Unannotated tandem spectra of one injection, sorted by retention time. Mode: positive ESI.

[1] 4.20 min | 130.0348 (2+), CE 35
No.,Ion m/z,Relative
1,54.9383,0.01
2,65.9929,0.02
3,68.4955,0.02
4,71.9408,0.07
5,74.9982,0.06
6,77.5008,0.14
7,84.0034,0.01
8,86.5061,1.00
9,87.0045,0.04
10,87.0078,0.04
11,89.0087,0.11
12,95.5113,0.14
13,98.0139,0.67
14,98.5124,0.03
15,98.5156,0.04
16,107.0190,0.01
17,107.5293,0.02
18,109.5218,0.27
19,110.0202,0.03
20,110.0235,0.02
21,112.9670,0.88
22,113.9639,0.04
23,113.9702,0.02
24,130.0348,0.02
25,131.9742,0.01
26,153.9932,0.13

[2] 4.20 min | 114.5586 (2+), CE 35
No.,Ion m/z,Relative
1,50.5166,0.02
2,53.0193,0.02
3,59.5218,0.04
4,62.0245,0.09
5,71.0297,1.00
6,71.5299,0.10
7,73.5324,0.05
8,74.0325,0.01
9,74.0606,0.25
10,74.0970,0.48
11,80.0349,0.23
12,80.5352,0.02
13,82.0143,0.06
14,82.5376,0.78
15,83.0380,0.08
16,83.0393,0.03
17,87.6559,0.02
18,91.5428,0.11
19,91.8614,0.02
20,91.8641,0.02
21,92.0530,0.04
22,94.0454,0.38
23,94.5461,0.05
24,100.0247,0.10
25,103.0508,0.03
26,114.5585,0.04
27,118.0350,0.03
28,123.0404,0.04

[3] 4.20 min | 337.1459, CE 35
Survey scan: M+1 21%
No.,Ion m/z,Relative
1,59.0611,1.00
2,219.0566,0.04
3,279.0927,0.19

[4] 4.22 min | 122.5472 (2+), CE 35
No.,Ion m/z,Relative
1,56.0502,0.03
2,56.9655,1.00
3,58.5053,0.06
4,66.1999,0.02
5,67.5106,0.08
6,70.0131,0.09
7,76.5157,0.05
8,79.0184,0.60
9,79.5202,0.03
10,81.5210,0.06
11,84.9694,0.02
12,86.5076,0.02
13,87.6580,0.06
14,88.0236,0.40
15,88.5253,0.05
16,90.5264,0.28
17,95.6085,0.02
18,99.5315,0.23
19,100.0332,0.02
20,102.0340,0.11
21,111.0393,0.08
22,111.5495,0.02
23,111.6133,0.02
24,122.5471,0.03
25,124.1176,0.02
26,195.6683,0.02
27,196.2805,0.02
28,196.5113,0.02

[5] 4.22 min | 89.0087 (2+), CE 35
No.,Ion m/z,Relative
1,55.0203,0.29
2,55.8234,0.23
3,60.2107,0.25
4,62.1221,0.24
5,72.0451,1.00
6,74.1569,0.27
7,79.5730,0.24
8,81.1593,0.25
9,81.7542,0.26
10,82.0187,0.28
11,91.8617,0.55
12,101.2261,0.27
13,106.8639,0.24
14,135.4399,0.26
15,135.6053,0.27
16,142.4252,0.27
17,150.9758,0.24

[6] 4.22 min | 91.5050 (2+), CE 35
No.,Ion m/z,Relative
1,54.9022,0.39
2,59.8392,0.41
3,60.0451,0.51
4,61.7359,0.37
5,61.7889,0.39
6,72.7295,0.39
7,73.0848,0.99
8,74.0605,0.40
9,85.0131,0.48
10,87.6587,1.00
11,87.6610,0.40
12,87.6652,0.42
13,87.8461,0.45
14,110.5093,0.40
15,115.3573,0.48
16,116.6991,0.42
17,120.3361,0.44
18,158.6230,0.52

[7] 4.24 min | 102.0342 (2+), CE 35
No.,Ion m/z,Relative
1,53.0029,0.02
2,58.0659,0.02
3,60.0451,1.00
4,61.0291,0.40
5,61.0404,0.16
6,61.0421,0.14
7,61.0485,0.91
8,74.0606,0.01
9,74.0970,0.04

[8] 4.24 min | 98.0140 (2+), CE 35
No.,Ion m/z,Relative
1,53.8277,0.09
2,56.0502,0.16
3,57.0454,1.00
4,61.7805,0.07
5,62.8417,0.09
6,63.5037,0.08
7,63.6395,0.08
8,70.0657,0.10
9,70.4396,0.10
10,80.1351,0.08
11,81.0454,0.10
12,84.9527,0.09
13,87.6589,0.15
14,87.6636,0.09
15,87.6695,0.09
16,87.8461,0.09
17,91.8627,0.27
18,110.3369,0.10
19,110.3756,0.11
20,110.4382,0.09
21,130.8801,0.09
22,131.0526,0.12
23,131.2284,0.10
24,158.8455,0.11
25,192.2631,0.09
26,195.6352,0.12

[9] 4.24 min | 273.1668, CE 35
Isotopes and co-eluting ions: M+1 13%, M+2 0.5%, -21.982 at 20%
No.,Ion m/z,Relative
1,273.1353,0.01
2,273.1667,1.00
3,273.1974,0.01

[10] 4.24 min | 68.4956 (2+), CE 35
No.,Ion m/z,Relative
1,54.9932,0.55
2,55.1033,0.54
3,55.2766,0.48
4,55.8881,0.49
5,56.2708,0.50
6,56.7248,0.51
7,62.0416,0.72
8,70.6072,0.69
9,70.6109,0.59
10,81.0138,0.67
11,87.6604,1.00
12,87.6645,0.87
13,91.8620,0.78
14,93.8221,0.60
15,104.9114,0.55
16,106.1314,0.56
17,110.1509,0.59
18,113.0387,0.57

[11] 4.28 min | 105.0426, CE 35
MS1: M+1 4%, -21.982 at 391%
No.,Ion m/z,Relative
1,50.1300,0.03
2,55.2791,0.03
3,55.4704,0.03
4,61.4192,0.03
5,64.0164,1.00
6,72.3645,0.03
7,79.2349,0.03
8,87.6571,0.03
9,87.6605,0.05
10,87.6629,0.05
11,91.4713,0.04
12,91.8620,0.07
13,93.8385,0.03
14,94.1495,0.04
15,94.3457,0.03
16,96.3675,0.03
17,103.4626,0.03

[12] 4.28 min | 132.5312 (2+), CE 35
No.,Ion m/z,Relative
1,72.0814,1.00

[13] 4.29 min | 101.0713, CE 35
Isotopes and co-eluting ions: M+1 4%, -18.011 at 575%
No.,Ion m/z,Relative
1,60.0451,1.00

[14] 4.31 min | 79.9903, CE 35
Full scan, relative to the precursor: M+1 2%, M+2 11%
No.,Ion m/z,Relative
1,53.0030,1.00
2,62.0452,0.73

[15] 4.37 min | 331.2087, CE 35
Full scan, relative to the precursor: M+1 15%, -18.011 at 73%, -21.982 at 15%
No.,Ion m/z,Relative
1,90.9772,0.03
2,104.9926,0.01
3,131.9612,0.01
4,149.9718,0.01
5,154.9775,0.01
6,172.9882,0.01
7,256.8808,0.01
8,284.8758,0.03
9,303.0471,0.01
10,307.8915,0.02
11,317.0268,0.01
12,331.2085,1.00

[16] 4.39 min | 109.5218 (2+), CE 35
No.,Ion m/z,Relative
1,54.0889,0.05
2,54.9287,0.05
3,55.3783,0.05
4,57.6528,0.06
5,58.2986,0.06
6,61.5986,0.05
7,66.8372,0.05
8,69.0454,1.00
9,73.8126,0.05
10,80.9978,0.06
11,87.6564,0.07
12,91.8613,0.09
13,104.5414,0.05
14,105.2143,0.06
15,112.8587,0.06
16,112.9668,0.07
17,113.7516,0.06
18,115.2704,0.06
19,125.7101,0.05
20,158.6020,0.06
21,158.9278,0.05

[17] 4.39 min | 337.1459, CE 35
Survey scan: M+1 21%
No.,Ion m/z,Relative
1,59.0611,1.00
2,219.0566,0.01
3,279.0927,0.21

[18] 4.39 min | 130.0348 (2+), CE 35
No.,Ion m/z,Relative
1,57.0706,0.03
2,59.0611,0.06
3,71.9408,0.07
4,72.0450,0.28
5,74.0970,0.05
6,74.9981,0.06
7,77.5008,0.12
8,86.5060,0.78
9,87.0045,0.03
10,87.0077,0.05
11,88.0762,0.04
12,89.0087,0.15
13,89.0794,0.04
14,91.8622,0.04
15,95.5112,0.15
16,98.0139,0.89
17,98.5122,0.04
18,98.5156,0.04
19,107.0190,0.03
20,109.5217,0.60
21,110.0202,0.04
22,110.0236,0.03
23,112.9669,1.00
24,113.0711,0.07
25,113.9638,0.03
26,113.9704,0.03
27,119.0371,0.06
28,153.9931,0.38

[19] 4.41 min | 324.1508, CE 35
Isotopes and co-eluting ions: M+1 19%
No.,Ion m/z,Relative
1,57.0342,0.01
2,59.0499,0.05
3,84.9603,0.01
4,89.0602,0.04
5,91.8625,0.04
6,115.0756,0.04
7,117.0906,0.01
8,153.9691,0.01
9,159.0171,0.01
10,165.1125,0.01
11,189.9514,0.01
12,201.0459,0.06
13,207.9625,0.05
14,219.0567,0.30
15,233.9781,0.02
16,249.9727,0.03
17,252.7951,0.01
18,259.9571,0.02
19,277.9675,0.05
20,279.0928,1.00
21,280.0961,0.01
22,300.8716,0.01
23,300.9839,0.02

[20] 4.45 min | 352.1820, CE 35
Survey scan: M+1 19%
No.,Ion m/z,Relative
1,59.0611,0.01
2,74.0970,1.00
3,173.0809,0.01
4,201.0461,0.02
5,219.0567,0.10
6,279.0928,0.76

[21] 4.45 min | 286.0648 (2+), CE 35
No.,Ion m/z,Relative
1,53.0393,0.02
2,58.0659,0.02
3,60.0815,0.03
4,72.0814,1.00
5,73.0847,0.06
6,87.6595,0.01
7,91.8631,0.02
8,152.0622,0.02
9,154.0775,0.07
10,184.0340,0.07
11,185.0420,0.05
12,186.0496,0.26
13,187.0532,0.02
14,201.0367,0.07
15,211.9128,0.02
16,217.0142,0.03
17,233.0085,0.46
18,234.0123,0.06
19,239.9074,0.05
20,262.0815,0.03
21,262.9239,0.04
22,278.0765,0.03
23,286.0640,0.11
24,294.0703,0.87
25,295.0736,0.15
26,310.0475,0.63
27,311.0508,0.11
28,495.0897,0.01

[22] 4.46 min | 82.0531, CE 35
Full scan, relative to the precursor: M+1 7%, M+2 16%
No.,Ion m/z,Relative
1,53.9981,0.71
2,54.0345,0.33
3,55.0015,0.79
4,55.0283,0.28
5,55.0297,0.30
6,55.0379,1.00
7,82.0531,0.54

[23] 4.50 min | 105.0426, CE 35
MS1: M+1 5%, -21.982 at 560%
No.,Ion m/z,Relative
1,53.8945,0.02
2,54.0306,0.02
3,60.0612,0.02
4,64.0164,1.00
5,70.0658,0.02
6,88.0761,0.08
7,91.8625,0.06
8,93.9509,0.03

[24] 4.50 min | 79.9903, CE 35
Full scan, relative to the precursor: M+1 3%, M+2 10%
No.,Ion m/z,Relative
1,53.0029,1.00
2,53.0392,0.41
3,58.9878,0.31

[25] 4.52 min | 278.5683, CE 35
No.,Ion m/z,Relative
1,53.0393,0.03
2,77.0389,0.02
3,95.0495,0.02
4,109.0108,0.04
5,153.0697,0.02
6,154.0775,0.23
7,155.0808,0.03
8,171.0261,0.01
9,173.0512,0.02
10,184.0338,0.05
11,185.0418,0.14
12,186.0497,0.24
13,187.0530,0.04
14,188.0451,0.01
15,201.0460,0.32
16,216.0061,0.02
17,217.0140,0.03
18,219.0566,1.00
19,228.0925,0.01
20,242.0724,0.04
21,247.9952,0.01
22,259.0572,0.01
23,260.0650,0.03
24,261.0725,0.02

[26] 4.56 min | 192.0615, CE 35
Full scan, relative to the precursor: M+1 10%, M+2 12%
No.,Ion m/z,Relative
1,68.9828,0.05
2,82.0142,0.10
3,86.9932,0.10
4,100.0247,0.25
5,105.0035,0.09
6,110.0089,0.19
7,118.0350,0.06
8,119.0492,0.02
9,123.0404,0.10
10,128.0192,1.00
11,141.0507,0.05
12,146.0296,0.19
13,151.0351,0.82
14,152.0387,0.02
15,169.0455,0.09
16,170.0659,0.05
17,192.0614,0.05

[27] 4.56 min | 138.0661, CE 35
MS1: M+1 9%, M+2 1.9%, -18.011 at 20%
No.,Ion m/z,Relative
1,91.8633,0.30
2,94.0431,0.09
3,96.9219,0.13
4,97.0764,1.00
5,112.0204,0.08
6,119.0458,0.10

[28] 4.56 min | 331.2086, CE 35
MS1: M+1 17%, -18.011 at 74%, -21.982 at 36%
No.,Ion m/z,Relative
1,90.9770,0.01
2,331.2084,1.00

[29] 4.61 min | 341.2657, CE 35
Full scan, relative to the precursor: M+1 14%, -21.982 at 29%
No.,Ion m/z,Relative
1,57.0610,0.02
2,59.0611,0.03
3,73.0293,0.03
4,76.8974,0.02
5,110.1032,0.03
6,149.1972,0.02
7,169.8954,0.03
8,196.1095,0.03
9,219.0358,0.03
10,238.9149,0.10
11,247.9140,0.03
12,261.9312,0.05
13,276.8944,0.06
14,294.9052,0.07
15,299.9096,0.04
16,301.0743,0.12
17,317.9209,0.04
18,324.2130,0.03
19,341.2656,1.00

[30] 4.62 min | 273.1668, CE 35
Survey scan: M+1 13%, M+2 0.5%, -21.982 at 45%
No.,Ion m/z,Relative
1,273.1355,0.01
2,273.1422,0.01
3,273.1667,1.00
4,273.1976,0.01

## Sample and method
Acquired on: Thermo Q Exactive Orbitrap
Run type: blank
Data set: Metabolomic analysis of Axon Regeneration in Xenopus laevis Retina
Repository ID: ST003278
